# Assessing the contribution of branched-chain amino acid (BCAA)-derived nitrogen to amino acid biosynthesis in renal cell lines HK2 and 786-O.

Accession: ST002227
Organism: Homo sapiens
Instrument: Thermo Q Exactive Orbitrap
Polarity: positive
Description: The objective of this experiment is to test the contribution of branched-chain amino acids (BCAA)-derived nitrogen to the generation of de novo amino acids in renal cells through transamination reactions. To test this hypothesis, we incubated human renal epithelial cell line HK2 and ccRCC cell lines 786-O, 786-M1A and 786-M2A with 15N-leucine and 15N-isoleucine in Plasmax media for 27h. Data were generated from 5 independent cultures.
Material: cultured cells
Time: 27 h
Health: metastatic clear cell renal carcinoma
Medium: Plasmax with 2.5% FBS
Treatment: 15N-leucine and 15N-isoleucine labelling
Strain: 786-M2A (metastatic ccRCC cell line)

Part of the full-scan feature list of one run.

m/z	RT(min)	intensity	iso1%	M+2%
89.107	15.79	3.1e6	5	-
89.107	15.96	3.3e6	-	-
250.999	16.03	1.3e6	-	-
218.185	16.22	1.7e6	-	-
139.017	16.35	2.9e6	-	-
139.017	16.69	2.7e6	-	-
139.017	16.75	2.7e6	-	-
111.116	16.95	2.4e6	-	-
139.017	16.97	2.7e6	-	-
97.991	16.97	1.3e6	-	-
328.010	16.97	1.2e6	-	-
330.007	17.01	1.2e6	-	-
139.017	17.12	2.8e6	-	-
139.017	17.25	2.2e6	-	-
128.953	17.33	5.5e7	-	-
202.921	17.38	2.0e6	-	-
212.032	17.40	1.7e6	7	-
268.892	17.40	1.4e6	-	-
128.969	17.44	1.4e6	-	-
128.957	17.46	2.8e6	-	-
275.913	17.46	1.9e6	-	-
128.938	17.46	1.8e6	-	-
128.959	17.48	1.4e6	-	-
552.808	17.50	5.6e6	8	5
592.827	17.50	4.1e6	9	3
676.808	17.50	3.3e6	9	4
636.790	17.50	2.6e6	9	-
420.865	17.50	2.4e6	-	-
592.800	17.50	2.0e6	-	-
354.894	17.50	1.9e6	-	-
274.909	17.52	8.0e7	-	-
340.881	17.52	3.1e7	4	2
296.917	17.52	1.9e7	4	3
402.881	17.52	1.7e7	5	2
446.844	17.52	1.2e7	4	3
424.863	17.52	1.1e7	6	-
464.881	17.52	9.9e6	6	3
486.863	17.52	9.4e6	6	3
526.881	17.52	8.9e6	8	4
548.863	17.52	7.8e6	9	4
632.845	17.52	6.8e6	12	4
508.845	17.52	5.2e6	7	4
314.901	17.52	5.2e6	-	-
654.827	17.52	5.2e6	11	6
716.827	17.52	5.1e6	9	4
530.827	17.52	3.9e6	6	2
694.845	17.52	3.3e6	11	6
738.808	17.52	2.2e6	-	-
658.772	17.52	2.1e6	10	-
442.899	17.52	1.8e6	5	-
398.883	17.52	1.3e6	-	-
276.913	17.52	1.2e6	-	-
128.953	17.54	4.4e8	1	1
234.917	17.54	1.1e8	2	1
168.945	17.54	6.3e7	-	-
318.899	17.54	3.4e7	4	2
380.873	17.54	1.6e7	4	3
252.927	17.54	1.2e7	3	-
380.899	17.54	1.2e7	5	3
208.938	17.54	1.1e7	2	1
570.845	17.54	7.1e6	7	4
486.837	17.54	6.1e6	6	-
212.935	17.54	4.8e6	3	-
358.891	17.54	4.7e6	-	-
309.202	17.54	3.6e6	19	-
610.863	17.54	3.5e6	9	3
358.917	17.54	3.1e6	4	-
614.808	17.54	3.0e6	8	-
698.790	17.54	1.6e6	11	-
106.971	17.54	1.4e6	-	-
720.772	17.54	1.2e6	13	-
128.939	17.59	1.6e6	-	-
78.955	17.61	1.8e6	-	-
128.949	17.63	1.7e6	-	-
462.818	17.65	2.2e6	6	10
568.782	17.65	1.4e6	-	-
586.819	17.65	1.4e6	-	-
502.811	17.65	1.3e6	-	-
356.854	17.67	6.3e6	4	6
396.847	17.67	4.5e6	6	7
418.855	17.67	3.1e6	6	8
542.855	17.67	2.3e6	-	-
564.837	17.67	2.1e6	5	7
648.819	17.67	1.5e6	10	11
250.891	17.70	2.3e7	3	7
290.883	17.70	1.5e7	2	7
334.873	17.70	6.8e6	4	7
312.891	17.70	3.8e6	4	7
268.901	17.70	3.0e6	4	8
396.873	17.70	2.7e6	4	7
480.855	17.70	2.2e6	7	-
440.837	17.70	2.1e6	4	6
502.837	17.70	2.0e6	6	8
184.919	17.72	1.4e7	1	7
228.909	17.72	1.8e6	-	-
412.821	17.72	1.4e6	-	-
144.927	17.74	7.6e7	1	7
224.912	17.74	2.6e6	-	-
372.828	17.74	2.2e6	-	-
266.865	17.76	7.5e6	3	15
306.857	17.76	4.5e6	3	14
78.955	17.76	3.6e6	-	-
350.847	17.76	2.1e6	6	16
94.929	17.76	2.0e6	-	-
160.901	17.78	1.8e7	1	14
200.893	17.78	4.5e6	-	-
282.838	17.80	1.5e6	-	-
176.875	17.82	1.7e6	-	-
94.929	17.84	2.2e6	-	-
325.176	17.87	1.7e6	18	7
250.050	17.95	5.0e6	8	8
104.070	18.21	1.8e6	-	-
139.017	19.38	2.7e6	-	-
97.991	19.49	1.5e6	-	-
139.017	19.51	2.7e6	-	-
139.017	19.64	2.8e6	-	-
146.165	19.69	3.2e6	-	-
139.017	19.95	2.9e6	-	-
97.991	19.95	1.5e6	-	-
139.017	20.47	2.7e6	-	-
97.991	20.49	1.7e6	-	-
97.991	20.62	1.5e6	-	-
139.017	20.71	2.8e6	-	-
234.076	20.89	6.4e6	7	5
212.094	21.01	3.3e7	-	-
213.098	21.12	2.6e6	10	-
214.090	21.14	1.6e6	-	-
194.084	21.16	6.4e6	7	-
276.195	21.31	4.3e6	20	2
288.252	21.36	5.1e6	17	2
310.234	21.36	2.0e6	19	-
316.283	21.45	1.8e6	17	-
388.225	21.49	1.4e6	28	-
279.158	21.51	1.2e6	-	-
100.112	23.34	1.4e6	-	-
100.112	23.45	1.4e6	-	-
228.268	23.54	1.9e6	19	-
104.070	23.84	3.3e6	-	-
83.060	24.40	1.8e6	-	-
